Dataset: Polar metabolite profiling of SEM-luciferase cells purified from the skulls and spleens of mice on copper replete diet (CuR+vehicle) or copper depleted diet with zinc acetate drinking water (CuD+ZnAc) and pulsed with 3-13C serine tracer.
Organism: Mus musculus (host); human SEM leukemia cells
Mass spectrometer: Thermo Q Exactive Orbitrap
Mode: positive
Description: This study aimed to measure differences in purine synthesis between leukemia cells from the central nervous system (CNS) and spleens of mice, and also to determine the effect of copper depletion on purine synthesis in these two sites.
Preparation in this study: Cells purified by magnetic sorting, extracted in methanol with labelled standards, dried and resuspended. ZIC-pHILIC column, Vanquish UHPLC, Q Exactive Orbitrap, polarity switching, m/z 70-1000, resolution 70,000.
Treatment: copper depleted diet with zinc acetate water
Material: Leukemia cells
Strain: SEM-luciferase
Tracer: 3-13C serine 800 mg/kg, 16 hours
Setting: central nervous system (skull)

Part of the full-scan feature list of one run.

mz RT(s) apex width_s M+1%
98.071 9 6.8e5 5 -
135.080 9 1.3e5 64 -
179.034 9 1.3e5 14 -
129.138 9 1.1e5 43 -
73.076 10 5.4e5 9 -
112.112 10 1.2e5 59 -
182.080 10 1.1e5 30 -
167.081 10 8.9e4 7 -
70.065 10 8.3e4 9 -
746.572 10 8.3e4 6 -
152.106 11 1.1e5 25 -
186.112 11 9.9e4 6 -
448.264 11 9.3e4 21 -
72.161 11 9.2e4 64 -
115.086 11 8.7e4 6 -
127.086 11 7.8e4 6 -
220.166 13 8.0e4 11 -
236.160 13 7.7e4 26 -
309.215 14 9.3e4 11 -
753.376 15 1.1e5 15 -
123.116 15 1.0e5 8 -
483.379 15 9.4e4 13 -
168.065 15 9.4e4 29 -
168.137 15 8.5e4 20 -
170.153 16 9.0e4 16 -
228.119 16 8.5e4 12 -
162.091 16 8.2e4 6 -
78.834 17 9.7e4 28 -
240.176 19 9.3e4 7 -
212.126 19 7.7e4 11 -
317.266 19 7.5e4 8 -
368.149 20 1.1e5 16 -
272.214 20 1.0e5 15 -
440.918 20 9.9e4 20 -
316.198 20 9.1e4 16 -
360.221 20 7.9e4 8 -
188.175 20 7.5e4 14 -
254.169 20 6.9e4 8 -
411.336 21 1.1e5 33 -
132.101 21 9.9e4 11 -
